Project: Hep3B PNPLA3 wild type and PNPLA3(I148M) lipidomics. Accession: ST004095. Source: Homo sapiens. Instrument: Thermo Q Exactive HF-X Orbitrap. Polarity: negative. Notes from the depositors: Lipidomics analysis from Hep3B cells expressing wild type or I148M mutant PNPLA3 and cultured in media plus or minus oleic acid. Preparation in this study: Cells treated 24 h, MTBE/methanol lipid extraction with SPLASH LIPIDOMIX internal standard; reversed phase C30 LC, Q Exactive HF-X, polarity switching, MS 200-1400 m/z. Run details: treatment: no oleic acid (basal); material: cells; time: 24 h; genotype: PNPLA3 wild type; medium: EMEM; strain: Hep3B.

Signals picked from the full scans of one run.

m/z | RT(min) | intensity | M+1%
219.8451 | 0.82 | 1.1e6 | -
221.8421 | 0.82 | 7.1e5 | -
301.8629 | 0.82 | 6.9e5 | -
267.8477 | 0.82 | 3.9e5 | -
257.8190 | 0.83 | 9.9e6 | -
255.8220 | 0.83 | 9.5e6 | -
205.8392 | 0.83 | 7.0e6 | 2
259.8159 | 0.83 | 3.7e6 | -
209.8333 | 0.83 | 2.1e6 | -
297.8690 | 0.83 | 1.9e6 | -
299.8659 | 0.83 | 1.8e6 | -
221.8884 | 0.83 | 1.7e6 | -
219.8914 | 0.83 | 1.6e6 | -
265.8504 | 0.83 | 6.4e5 | -
258.8187 | 0.83 | 6.2e5 | -
256.8218 | 0.83 | 5.9e5 | -
341.9129 | 0.83 | 5.7e5 | -
339.9158 | 0.83 | 5.5e5 | -
203.8438 | 0.83 | 4.5e5 | -
215.8681 | 0.83 | 4.5e5 | -
248.9603 | 0.87 | 2.1e6 | 5
316.9477 | 0.87 | 1.1e6 | -
238.9314 | 0.87 | 5.0e5 | -
306.9190 | 0.87 | 4.5e5 | -
267.0735 | 0.87 | 4.2e5 | 12
328.9795 | 0.88 | 5.3e5 | -
244.9080 | 0.90 | 4.5e5 | 8
429.0800 | 0.94 | 7.0e5 | 27
433.1404 | 1.07 | 9.3e5 | 24
265.1479 | 1.15 | 3.1e6 | 12
309.1741 | 1.27 | 8.3e5 | 14
265.1480 | 1.32 | 2.7e6 | -
433.1404 | 1.34 | 6.7e5 | 26
353.2005 | 1.34 | 4.0e5 | 20
309.1741 | 1.51 | 1.1e6 | 16
555.2728 | 1.61 | 9.0e5 | 32
353.2004 | 1.64 | 6.0e5 | 17
512.2993 | 1.75 | 4.3e5 | 26
293.1793 | 1.79 | 7.3e5 | 15
538.3151 | 1.87 | 5.7e5 | 30
500.2784 | 1.92 | 1.1e6 | 26
509.2884 | 2.22 | 1.2e6 | 27
608.3181 | 2.56 | 4.0e5 | 27
540.3307 | 2.58 | 2.0e7 | 28
480.3094 | 2.58 | 2.2e6 | 25
452.2782 | 2.62 | 1.4e7 | 25
248.9602 | 2.65 | 2.8e6 | -
212.9788 | 2.67 | 4.0e5 | -
573.3901 | 2.72 | 1.2e7 | 28
566.3462 | 2.73 | 2.9e6 | 34
513.3689 | 2.73 | 1.3e6 | 23
572.3840 | 2.73 | 8.4e5 | -
485.3376 | 2.78 | 6.2e6 | 26
484.3315 | 2.78 | 4.1e5 | -
478.2938 | 2.79 | 5.2e6 | 27
226.9781 | 2.81 | 4.5e5 | -
554.3464 | 3.21 | 4.8e5 | 29
226.9781 | 3.88 | 4.6e5 | -
508.3406 | 3.98 | 1.6e6 | 26
568.3619 | 4.00 | 1.6e7 | 30
401.2907 | 4.06 | 4.3e5 | 24
480.3094 | 4.07 | 1.5e7 | 25
248.9602 | 4.09 | 3.8e6 | 5
255.2328 | 5.31 | 4.0e5 | 21
384.9354 | 5.35 | 5.3e5 | -
813.5981 | 5.43 | 3.4e6 | -
815.6046 | 5.43 | 5.1e5 | -
745.6107 | 5.45 | 2.3e6 | 51
793.6294 | 5.45 | 8.8e5 | 51
281.2486 | 5.46 | 1.7e6 | 21
248.9603 | 5.48 | 4.5e6 | -
859.5879 | 5.48 | 1.1e6 | 60
725.6420 | 5.48 | 7.8e5 | 48
814.6014 | 5.49 | 1.8e6 | -
226.9782 | 5.49 | 4.8e5 | -
762.6008 | 5.52 | 6.4e5 | -
465.3044 | 5.96 | 2.2e6 | 30
813.5982 | 6.20 | 1.1e6 | 47
746.6143 | 6.52 | 5.2e5 | -
492.3462 | 6.76 | 6.9e5 | 26
813.5982 | 7.14 | 2.6e6 | 52
762.6009 | 7.14 | 5.7e5 | 49
859.5880 | 7.15 | 9.2e5 | 64
793.6295 | 7.15 | 8.6e5 | 45
384.9354 | 7.15 | 5.3e5 | 8
765.4718 | 7.41 | 4.8e5 | 46
871.1846 | 7.46 | 8.4e5 | 73
803.1972 | 7.46 | 7.0e5 | 80
226.9782 | 7.49 | 7.3e5 | -
865.5031 | 7.51 | 1.4e7 | 57
813.5980 | 7.51 | 3.4e6 | 52
933.4905 | 7.51 | 4.2e5 | 54
793.6293 | 7.52 | 1.3e6 | 43
745.6108 | 7.52 | 1.1e6 | -
859.5884 | 7.52 | 7.3e5 | 59
791.4876 | 7.62 | 2.7e6 | 50
841.5031 | 7.77 | 4.7e5 | 52
867.5188 | 7.88 | 8.5e5 | 57
817.5032 | 7.93 | 1.1e6 | 52
805.5034 | 8.27 | 8.5e5 | 48
843.5183 | 8.30 | 4.0e5 | 53
867.5185 | 8.31 | 1.3e6 | 60
855.5033 | 8.42 | 4.6e5 | 56
796.5140 | 8.53 | 2.2e6 | 49
769.5034 | 8.53 | 4.3e5 | -
945.2032 | 8.57 | 1.0e6 | 90
877.2159 | 8.57 | 7.7e5 | 84
223.0281 | 8.57 | 3.9e5 | -
446.3764 | 8.63 | 4.8e5 | 31
708.4610 | 8.65 | 8.7e5 | 42
248.9602 | 8.74 | 4.7e6 | -
822.5290 | 8.74 | 2.8e6 | 47
793.5029 | 8.77 | 7.3e6 | 49
1167.7002 | 8.79 | 5.1e5 | 69
734.4767 | 8.82 | 5.5e6 | 45
855.5031 | 8.83 | 2.0e6 | 52
769.5715 | 8.86 | 1.8e6 | 50
701.5841 | 8.86 | 8.2e5 | 50
719.4875 | 8.91 | 1.8e6 | 46
859.5877 | 8.91 | 6.7e5 | 65
955.4928 | 8.92 | 4.2e5 | 55
887.5059 | 8.94 | 1.0e6 | 58
819.5186 | 8.95 | 3.5e7 | 52
745.6103 | 8.95 | 2.3e6 | 50
881.5188 | 8.95 | 1.6e6 | 58
793.6289 | 8.95 | 1.6e6 | 48
725.6415 | 8.95 | 8.7e5 | 50
719.5348 | 8.97 | 5.3e6 | 44
813.5979 | 8.97 | 4.9e6 | 51
780.4825 | 9.01 | 1.6e6 | 44
745.5032 | 9.09 | 5.6e6 | 46
769.5713 | 9.11 | 7.9e5 | 53
722.4983 | 9.20 | 1.1e7 | 41
1151.7056 | 9.20 | 1.2e6 | 67
795.5189 | 9.21 | 9.4e5 | -
745.5505 | 9.23 | 1.1e7 | 46
845.5340 | 9.23 | 8.9e5 | 55
685.5281 | 9.23 | 6.3e5 | 45
813.5377 | 9.24 | 4.0e5 | 45
734.4769 | 9.26 | 4.0e6 | 45
810.5303 | 9.30 | 6.3e5 | 54
778.5148 | 9.32 | 1.0e6 | 44
848.5449 | 9.33 | 1.7e6 | 56
821.5340 | 9.35 | 1.2e6 | -
748.5141 | 9.39 | 1.4e7 | 43
816.5013 | 9.39 | 5.0e5 | 49
881.5187 | 9.44 | 8.7e6 | 51
760.4923 | 9.44 | 7.8e6 | 48
771.5185 | 9.44 | 2.2e6 | 53
797.5344 | 9.45 | 4.9e5 | -
688.4905 | 9.45 | 4.6e5 | -
836.5452 | 9.47 | 4.9e5 | 53
798.5296 | 9.51 | 5.4e6 | 47
907.5345 | 9.51 | 2.6e6 | 62
660.4612 | 9.51 | 1.3e6 | 43
806.4982 | 9.62 | 9.0e6 | 66
710.4770 | 9.63 | 3.9e6 | 41
564.4032 | 9.63 | 6.0e5 | 32
733.5033 | 9.63 | 4.2e5 | 41
824.5452 | 9.68 | 5.4e6 | -
833.5183 | 9.68 | 4.0e6 | 43
686.4768 | 9.68 | 3.0e6 | 42
826.5517 | 9.69 | 8.3e5 | 22
774.5294 | 9.71 | 1.0e7 | 49
832.5139 | 9.71 | 3.0e6 | -
1019.2219 | 9.71 | 1.4e6 | 87
313.0784 | 9.71 | 1.3e6 | -
951.2346 | 9.72 | 6.7e6 | 90
223.0280 | 9.72 | 1.9e6 | -
239.0594 | 9.72 | 1.3e6 | -
760.5231 | 9.76 | 7.6e5 | 22
857.5189 | 9.78 | 3.4e7 | 50
925.5070 | 9.78 | 9.0e5 | 58
693.4717 | 9.78 | 6.0e5 | 50
762.6003 | 9.78 | 4.2e5 | 55
1271.7472 | 9.80 | 8.3e5 | 71
673.5280 | 9.80 | 4.6e5 | 47
736.4926 | 9.81 | 1.5e7 | 48
733.5505 | 9.81 | 6.8e6 | 44
759.5187 | 9.81 | 1.7e6 | -
786.5059 | 9.81 | 5.1e5 | 66
804.4804 | 9.81 | 4.2e5 | 60
883.5346 | 9.85 | 3.1e7 | 53
821.5343 | 9.85 | 2.0e6 | 50
797.5345 | 9.85 | 7.4e5 | -
951.5220 | 9.87 | 1.0e6 | 56
762.5059 | 9.93 | 7.8e5 | 46
909.5502 | 9.94 | 9.0e5 | 50
782.4983 | 9.97 | 1.4e7 | 46
732.4827 | 9.97 | 7.5e6 | 43
719.4875 | 9.99 | 3.8e6 | 42
736.5180 | 10.02 | 2.5e6 | 41
859.5347 | 10.02 | 1.0e6 | 49
712.4927 | 10.04 | 3.8e6 | 43
745.5034 | 10.05 | 1.7e6 | 42
808.5139 | 10.08 | 4.9e6 | 46
748.4886 | 10.09 | 6.9e5 | 37
824.5453 | 10.12 | 5.1e7 | 50
892.5324 | 10.12 | 1.4e6 | 54
769.5030 | 10.12 | 6.9e5 | 48
1604.0900 | 10.12 | 5.6e5 | 94
764.5245 | 10.14 | 1.1e6 | 36
1068.6686 | 10.17 | 3.5e6 | 57
758.4981 | 10.17 | 3.1e6 | 44
762.5329 | 10.20 | 3.6e6 | 45
721.5031 | 10.21 | 1.5e6 | 51
795.5185 | 10.21 | 4.6e5 | 64
850.5605 | 10.23 | 8.6e6 | 51
736.4928 | 10.29 | 4.8e7 | 46
828.5632 | 10.29 | 1.7e6 | 44
804.4797 | 10.29 | 1.1e6 | 66
821.5343 | 10.30 | 2.4e6 | 64
847.5493 | 10.33 | 1.3e6 | 47
812.5457 | 10.35 | 1.1e6 | 53
771.5190 | 10.35 | 5.3e5 | 51
747.5188 | 10.36 | 1.3e7 | 46
801.5485 | 10.36 | 2.3e6 | -
725.6420 | 10.36 | 1.1e6 | -
859.5346 | 10.38 | 4.1e6 | 51
762.5075 | 10.39 | 4.2e7 | 50
830.4947 | 10.39 | 1.3e6 | 48
719.5868 | 10.41 | 5.6e5 | 59
729.6157 | 10.42 | 1.0e7 | 47
746.6101 | 10.42 | 2.0e6 | 42
726.6444 | 10.42 | 6.1e5 | 30
554.4789 | 10.43 | 1.2e6 | 41
820.5141 | 10.43 | 6.7e5 | -
883.5345 | 10.45 | 5.4e6 | 53
885.5491 | 10.45 | 3.3e6 | -
709.6469 | 10.45 | 2.4e6 | 52
887.5564 | 10.45 | 4.9e5 | -
622.4664 | 10.47 | 1.5e6 | 37
724.4929 | 10.47 | 1.1e6 | 44
909.5510 | 10.47 | 4.4e5 | 56
797.6028 | 10.48 | 9.4e6 | 51
843.5928 | 10.48 | 9.2e5 | 59
293.1758 | 10.48 | 4.6e5 | -
773.5342 | 10.49 | 3.8e7 | 49
712.4927 | 10.49 | 1.7e6 | 47
886.5532 | 10.49 | 1.5e6 | -
700.4927 | 10.49 | 9.7e5 | 43
838.5609 | 10.49 | 8.9e5 | 57
906.6163 | 10.49 | 5.9e5 | 58
841.5218 | 10.51 | 8.4e5 | 53
753.5423 | 10.51 | 7.7e5 | 46
777.6340 | 10.54 | 2.3e6 | 51
815.6037 | 10.54 | 4.1e5 | -
788.5458 | 10.55 | 2.4e6 | 52
784.5137 | 10.58 | 4.4e6 | 48
750.5065 | 10.60 | 3.5e6 | 44
871.5347 | 10.60 | 3.2e6 | 54
897.5500 | 10.60 | 9.8e5 | 50
1476.1007 | 10.60 | 4.2e5 | 113
746.4984 | 10.61 | 8.8e5 | -
747.5665 | 10.63 | 9.8e7 | 45
687.5437 | 10.63 | 6.0e6 | 44
815.5546 | 10.63 | 2.6e6 | 46
808.5124 | 10.64 | 2.2e6 | 51
1450.1333 | 10.64 | 1.6e6 | 92
1443.1135 | 10.66 | 3.9e5 | 77
740.5473 | 10.67 | 1.5e7 | 43
739.5423 | 10.67 | 9.0e5 | -
648.4822 | 10.69 | 2.0e6 | 40
810.5281 | 10.69 | 1.0e6 | 39
580.4947 | 10.70 | 2.5e6 | 42
814.5601 | 10.70 | 9.3e5 | -
1027.2527 | 10.73 | 3.0e6 | -
239.0594 | 10.73 | 6.7e5 | -
1030.2507 | 10.73 | 5.0e5 | -
918.5486 | 10.75 | 6.0e5 | 61
850.5608 | 10.76 | 2.6e7 | 53
777.6340 | 10.76 | 1.1e6 | 45
659.5137 | 10.79 | 1.8e6 | 36
709.6471 | 10.81 | 1.1e6 | 47
365.3424 | 10.81 | 4.9e5 | 23
773.5342 | 10.82 | 6.8e6 | -
729.6158 | 10.82 | 5.6e6 | 52
782.6382 | 10.82 | 5.1e6 | 46
745.6107 | 10.82 | 2.4e6 | -
733.5030 | 10.82 | 9.7e5 | 40
796.5148 | 10.82 | 7.2e5 | 36
747.5208 | 10.82 | 6.2e5 | 54
750.5298 | 10.83 | 4.0e7 | 42
799.5499 | 10.83 | 1.0e7 | 56
726.5087 | 10.83 | 2.0e6 | 40
738.5087 | 10.83 | 1.7e6 | 44
690.5083 | 10.83 | 1.3e6 | 45
712.4929 | 10.83 | 1.1e6 | 39
761.5330 | 10.83 | 1.1e6 | -
1456.0582 | 10.83 | 7.8e5 | 69
759.5189 | 10.83 | 6.8e5 | 41
563.2279 | 10.83 | 5.9e5 | 30
747.6104 | 10.83 | 5.9e5 | 28
505.3507 | 10.83 | 5.1e5 | 33
561.2277 | 10.83 | 4.4e5 | -
560.2283 | 10.83 | 4.2e5 | -
744.5640 | 10.85 | 7.9e6 | 43
248.9602 | 10.85 | 4.6e6 | 5
1025.2534 | 10.85 | 3.4e6 | 100
1028.2524 | 10.85 | 1.9e6 | 63
885.5500 | 10.85 | 1.4e6 | 56
223.0280 | 10.85 | 1.1e6 | -
698.5580 | 10.85 | 9.0e5 | 43
763.5116 | 10.87 | 4.2e7 | -
876.5764 | 10.87 | 3.4e6 | 53
765.5178 | 10.87 | 2.2e6 | -
830.4960 | 10.87 | 1.4e6 | 48
762.5907 | 10.87 | 7.3e5 | 44
313.0785 | 10.87 | 5.8e5 | -
719.5864 | 10.87 | 4.5e5 | 37
311.1687 | 10.87 | 4.0e5 | -
812.5509 | 10.88 | 2.2e6 | 50
1468.0374 | 10.88 | 1.1e6 | 84
818.5176 | 10.88 | 1.0e6 | 51
762.4431 | 10.88 | 5.3e5 | -
859.5345 | 10.89 | 1.1e6 | -
1526.0216 | 10.92 | 6.3e5 | 85
762.5084 | 10.94 | 8.7e7 | -
764.5147 | 10.94 | 1.1e7 | -
1482.0747 | 10.94 | 7.7e5 | 103
860.5387 | 10.94 | 6.5e5 | 35
766.5178 | 10.94 | 4.7e5 | -
773.5816 | 10.95 | 3.6e6 | 46
1494.0534 | 10.95 | 2.2e6 | 89
838.5598 | 10.95 | 5.6e5 | -
782.8881 | 10.98 | 6.7e5 | -
770.2790 | 10.98 | 6.4e5 | -
776.5453 | 11.00 | 1.8e8 | 47
716.5240 | 11.00 | 4.8e6 | 52
1508.0902 | 11.00 | 4.3e6 | 92
662.4775 | 11.00 | 6.6e5 | 39
856.5120 | 11.01 | 5.1e5 | 45
788.5237 | 11.02 | 3.9e7 | 52
844.5325 | 11.02 | 2.6e6 | 48
1520.0695 | 11.02 | 1.3e6 | 104
776.1516 | 11.02 | 6.4e5 | 159
780.5575 | 11.04 | 7.6e5 | -
909.5495 | 11.05 | 7.0e6 | 59
1534.1051 | 11.05 | 1.2e6 | 85
776.6119 | 11.07 | 9.7e5 | -
1558.1059 | 11.10 | 2.3e6 | 92
214.3684 | 11.10 | 4.3e5 | -
826.5609 | 11.11 | 8.5e7 | 50
1608.1206 | 11.11 | 9.1e5 | 82
767.5433 | 11.11 | 8.2e5 | -
746.5138 | 11.11 | 4.0e5 | -
894.5477 | 11.13 | 1.3e6 | 45
1584.1216 | 11.13 | 1.0e6 | 102
826.4691 | 11.14 | 5.8e5 | -
855.5843 | 11.16 | 6.2e5 | -
761.5335 | 11.16 | 4.8e5 | -
1420.0378 | 11.18 | 4.8e5 | 104
688.4925 | 11.20 | 2.7e7 | 42
756.4792 | 11.20 | 4.0e5 | -
861.5499 | 11.22 | 5.2e6 | 55
787.5507 | 11.22 | 1.3e6 | 35
860.5461 | 11.22 | 4.3e5 | -
852.5762 | 11.23 | 1.8e7 | 51
834.5294 | 11.27 | 2.6e7 | 51
714.5084 | 11.29 | 2.1e7 | 45
749.5814 | 11.29 | 3.7e6 | 39
1470.0533 | 11.29 | 1.2e6 | 114
840.5537 | 11.29 | 8.3e5 | 41
1546.0827 | 11.29 | 4.5e5 | 94
806.4960 | 11.30 | 2.1e6 | 43
568.4943 | 11.30 | 1.6e6 | 41
878.5914 | 11.30 | 6.1e5 | -
738.8718 | 11.30 | 6.0e5 | -
1454.0229 | 11.30 | 5.8e5 | 79
1520.0672 | 11.30 | 5.4e5 | 91
1574.0398 | 11.30 | 5.3e5 | 96
738.1552 | 11.30 | 4.5e5 | -
738.5085 | 11.32 | 1.6e8 | 47
1478.0225 | 11.32 | 2.2e6 | 93
636.4825 | 11.32 | 5.6e5 | 43
732.6969 | 11.32 | 5.1e5 | -
744.3890 | 11.32 | 4.9e5 | -
1504.0378 | 11.33 | 1.6e6 | 87
214.3669 | 11.33 | 5.0e5 | -
1496.0689 | 11.35 | 1.8e6 | 93
1561.1250 | 11.36 | 5.1e5 | -
879.5949 | 11.36 | 4.1e5 | -
802.5608 | 11.37 | 6.5e7 | 49
760.5138 | 11.37 | 9.0e6 | 45
721.5030 | 11.37 | 4.4e6 | 40
1625.0620 | 11.37 | 6.8e5 | 74
1522.0837 | 11.39 | 1.4e6 | 94
885.5502 | 11.40 | 1.8e8 | 53
1643.1103 | 11.40 | 1.5e6 | 85
1530.0528 | 11.40 | 1.2e6 | 91
764.9055 | 11.40 | 4.6e5 | -
893.2779 | 11.40 | 4.1e5 | -
764.5238 | 11.42 | 1.2e8 | 48
1651.0800 | 11.42 | 2.2e6 | 103
231.9313 | 11.42 | 2.1e6 | -
953.5370 | 11.42 | 1.5e6 | 64
1772.1047 | 11.42 | 1.1e6 | 83
877.9229 | 11.42 | 4.0e5 | -
764.1411 | 11.43 | 4.1e5 | -
747.5188 | 11.45 | 2.1e7 | 45
